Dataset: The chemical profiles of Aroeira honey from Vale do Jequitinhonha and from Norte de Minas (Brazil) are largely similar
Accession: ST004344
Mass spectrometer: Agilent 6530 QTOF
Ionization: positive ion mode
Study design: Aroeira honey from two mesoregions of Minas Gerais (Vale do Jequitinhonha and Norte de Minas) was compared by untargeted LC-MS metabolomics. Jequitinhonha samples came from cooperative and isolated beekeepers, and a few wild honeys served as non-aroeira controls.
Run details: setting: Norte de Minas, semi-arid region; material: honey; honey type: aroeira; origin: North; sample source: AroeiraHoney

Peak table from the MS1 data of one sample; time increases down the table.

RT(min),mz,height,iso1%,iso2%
2.75,495.019,1.9e3,-,-
2.75,101.007,1.7e3,-,-
2.75,161.031,1.6e3,-,-
2.75,441.092,1.3e3,-,-
2.75,543.181,1.2e3,-,-
2.75,188.971,9.6e2,-,-
2.76,219.018,3.6e3,-,-
2.76,204.056,3.5e3,-,-
2.76,152.985,3.1e3,-,-
2.76,289.001,2.6e3,-,-
2.76,173.029,2.4e3,-,-
2.76,229.029,1.9e3,-,-
2.76,525.141,1.8e3,-,-
2.76,137.016,1.7e3,-,-
2.76,101.022,9.9e2,-,-
2.76,250.090,9.4e2,-,-
2.77,275.067,2.6e3,-,-
2.77,368.111,2.0e3,-,-
2.77,131.015,1.6e3,-,-
2.77,263.119,1.4e3,-,-
2.77,442.179,1.2e3,-,-
2.77,112.991,9.9e2,-,-
2.77,211.021,9.4e2,-,-
2.78,198.969,3.7e3,-,-
2.78,597.110,2.6e3,-,-
2.78,171.023,1.5e3,-,-
2.78,175.019,1.4e3,-,-
2.78,217.030,9.8e2,-,-
2.78,545.127,9.6e2,-,-
2.79,126.948,4.1e3,-,-
2.79,125.070,1.9e3,-,-
2.79,122.059,1.2e3,-,-
2.79,252.954,1.2e3,-,-
2.79,265.047,1.1e3,-,-
2.79,480.189,1.0e3,-,-
2.79,200.127,9.4e2,-,-
2.79,112.076,3.0e3,-,-
2.79,110.012,2.2e3,-,-
2.79,161.027,2.1e3,-,-
2.79,417.047,1.8e3,-,-
2.79,152.022,1.4e3,-,-
2.79,198.045,1.3e3,-,-
2.79,585.117,1.1e3,-,-
2.79,280.092,1.0e3,-,-
2.79,185.004,1.0e3,-,-
2.80,112.050,3.9e3,-,-
2.80,230.102,1.7e3,-,-
2.80,310.140,1.5e3,-,-
2.80,189.043,1.4e3,-,-
2.80,369.075,1.2e3,-,-
2.80,156.957,1.0e3,-,-
2.81,307.062,2.1e3,-,-
2.81,287.071,1.8e3,-,-
2.81,301.050,1.7e3,-,-
2.81,356.148,1.5e3,-,-
2.81,133.050,1.4e3,-,-
2.81,511.146,1.2e3,-,-
2.81,223.064,1.1e3,-,-
2.81,224.091,1.1e3,-,-
2.81,253.063,9.9e2,-,-
2.82,139.038,3.1e3,-,-
2.82,125.021,3.0e3,-,-
2.82,114.997,2.0e3,-,-
2.82,415.104,1.8e3,-,-
2.82,465.065,1.6e3,-,-
2.82,211.017,1.4e3,-,-
2.82,627.119,1.3e3,-,-
2.82,204.979,1.2e3,-,-
2.82,325.021,1.1e3,-,-
2.82,263.563,1.1e3,-,-
2.82,142.996,1.0e3,-,-
2.82,314.122,1.0e3,-,-
2.83,206.044,4.3e3,-,-
2.83,319.100,3.2e3,-,-
2.83,215.050,2.8e3,-,-
2.83,307.058,2.4e3,-,-
2.83,291.109,2.3e3,-,-
2.83,140.986,2.2e3,-,-
2.83,110.069,1.8e3,-,-
2.83,168.958,1.6e3,-,-
2.84,128.986,1.8e3,-,-
2.84,230.056,1.4e3,-,-
2.84,207.028,1.4e3,-,-
2.84,170.034,1.3e3,-,-
2.84,317.084,1.3e3,-,-
2.84,337.160,1.1e3,-,-
2.84,198.049,1.0e3,-,-
2.85,258.110,2.9e3,-,-
2.85,309.048,1.8e3,-,-
2.85,295.061,1.7e3,-,-
2.85,377.105,1.4e3,-,-
2.85,491.143,1.3e3,-,-
2.85,380.184,1.2e3,-,-
2.85,144.022,1.1e3,-,-
2.85,106.065,4.2e3,-,-
2.85,122.096,2.2e3,-,-
2.85,443.623,1.5e3,-,-
2.85,319.152,1.4e3,-,-
2.85,423.064,1.2e3,-,-
2.85,369.031,1.2e3,-,-
